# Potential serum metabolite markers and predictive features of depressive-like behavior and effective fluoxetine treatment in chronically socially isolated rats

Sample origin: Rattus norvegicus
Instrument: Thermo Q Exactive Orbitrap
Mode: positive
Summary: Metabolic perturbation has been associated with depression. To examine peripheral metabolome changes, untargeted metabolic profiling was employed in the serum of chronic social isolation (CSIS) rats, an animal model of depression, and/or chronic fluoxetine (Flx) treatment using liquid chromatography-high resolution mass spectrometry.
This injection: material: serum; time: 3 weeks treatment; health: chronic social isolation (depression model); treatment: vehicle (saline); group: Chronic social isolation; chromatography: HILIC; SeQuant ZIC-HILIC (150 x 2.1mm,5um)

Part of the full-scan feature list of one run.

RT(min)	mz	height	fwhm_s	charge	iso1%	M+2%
5.58	173.0918	1.7e5	23	-	-	-
5.58	394.1699	1.5e5	17	-	-	-
5.58	208.0639	1.3e5	27	-	-	-
5.58	127.0864	1.1e5	23	-	-	-
5.58	202.0529	3.7e4	23	-	-	-
5.58	197.0919	2.1e4	20	-	-	-
5.63	163.0860	1.2e6	13	-	-	-
5.63	585.2694	3.6e5	17	1	39	-
5.63	146.0595	3.1e5	17	-	-	-
5.63	278.2319	1.9e5	17	-	-	-
5.63	170.1172	1.8e5	56	-	-	-
5.63	123.0911	1.7e5	13	-	-	-
5.63	294.1265	1.3e5	17	-	-	-
5.63	484.4352	1.2e5	17	-	-	-
5.63	482.4192	7.2e4	13	-	-	-
5.63	257.1125	6.7e4	40	-	-	-
5.63	184.0366	5.7e4	17	-	-	-
5.63	240.1953	5.6e4	17	-	-	-
5.63	206.0843	5.6e4	36	-	-	-
5.63	290.2318	5.0e4	17	-	-	-
5.63	152.0703	4.9e4	115	-	-	-
5.63	282.2783	3.4e4	66	-	-	-
5.63	876.5557	2.7e4	66	-	-	-
5.63	326.3771	2.1e4	56	-	-	-
5.63	186.1122	2.0e4	23	-	-	-
5.63	229.0966	1.9e4	13	-	-	-
5.69	111.0914	1.5e6	10	1	8	-
5.69	162.0547	1.1e6	17	1	11	-
5.69	146.9801	1.1e6	138	1	5	-
5.69	88.0391	7.5e5	161	-	-	-
5.69	116.0704	7.4e5	66	1	7	-
5.69	60.0446	6.9e5	76	-	-	-
5.69	74.0963	6.1e5	79	-	-	-
5.69	454.3882	5.8e5	17	1	34	-
5.69	233.1127	5.6e5	20	1	11	-
5.69	79.0289	3.3e5	207	-	-	-
5.69	456.4042	2.4e5	13	-	-	-
5.69	195.1224	1.8e5	164	-	-	-
5.69	342.2629	9.6e4	13	-	-	-
5.69	260.2214	9.0e4	17	-	-	-
5.69	263.9930	7.6e4	17	-	-	-
5.69	250.0375	7.3e4	20	-	-	-
5.69	141.1132	7.1e4	59	-	-	-
5.69	376.3413	6.4e4	13	-	-	-
5.69	280.0476	6.3e4	13	-	-	-
5.69	226.1796	5.0e4	23	-	-	-
5.69	171.1377	4.7e4	59	-	-	-
5.69	384.3461	4.7e4	95	-	-	-
5.69	267.1711	4.3e4	105	-	-	-
5.69	126.0547	3.9e4	23	-	-	-
5.69	144.0441	3.8e4	17	-	-	-
5.69	209.1380	3.7e4	118	-	-	-
5.69	263.0868	3.4e4	13	-	-	-
5.69	131.0895	3.4e4	125	-	-	-
5.69	298.3460	2.7e4	30	-	-	-
5.69	183.1126	2.6e4	30	-	-	-
5.69	94.0650	2.4e4	50	-	-	-
5.69	200.0915	2.3e4	23	-	-	-
5.69	224.1640	2.2e4	13	-	-	-
5.69	309.1258	2.2e4	30	-	-	-
5.69	168.1228	2.2e4	66	-	-	-
5.69	210.1484	1.9e4	23	-	-	-
5.69	150.0578	1.8e4	33	-	-	-
5.74	452.3725	6.0e5	13	1	29	-
5.74	210.0757	5.2e5	20	1	9	-
5.74	187.0862	4.7e5	13	-	-	-
5.74	450.3578	2.0e5	17	1	42	-
5.74	516.2979	2.0e5	16	1	32	-
5.74	480.2767	1.9e5	16	-	-	-
5.74	246.2057	1.7e5	16	-	-	-
5.74	334.2943	1.4e5	16	-	-	-
5.74	442.3879	1.2e5	13	-	-	-
5.74	152.1068	1.0e5	17	-	-	-
5.74	446.3251	8.6e4	16	-	-	-
5.74	440.3725	7.2e4	13	-	-	-
5.74	677.3452	6.2e4	13	-	-	-
5.74	367.3389	5.9e4	62	-	-	-
5.74	134.0268	5.8e4	17	-	-	-
5.74	416.1101	5.0e4	17	-	-	-
5.74	82.0416	4.9e4	135	-	-	-
5.74	169.1332	4.1e4	13	-	-	-
5.74	135.0914	3.9e4	26	-	-	-
5.74	105.9532	3.1e4	135	-	-	-
5.74	164.1068	2.2e4	27	-	-	-
5.74	141.0657	1.9e4	17	-	-	-
5.80	191.0771	9.4e5	13	-	-	-
5.80	533.3244	8.5e5	16	1	26	-
5.80	182.1537	5.4e5	16	1	13	-
5.80	213.0590	4.2e5	17	-	-	-
5.80	148.0714	1.2e5	13	-	-	-
5.80	498.2873	1.0e5	20	1	25	-
5.80	809.4444	6.8e4	13	-	-	-
5.80	445.2869	6.8e4	16	-	-	-
5.80	131.0449	6.5e4	13	-	-	-
5.85	414.3567	6.4e5	13	1	20	-
5.85	338.1654	3.8e5	17	-	-	-
5.85	127.0500	2.6e5	16	-	-	-
5.85	412.3412	1.7e5	17	-	-	-
5.85	310.1276	1.2e5	17	-	-	-
5.85	348.3098	1.1e5	20	-	-	-
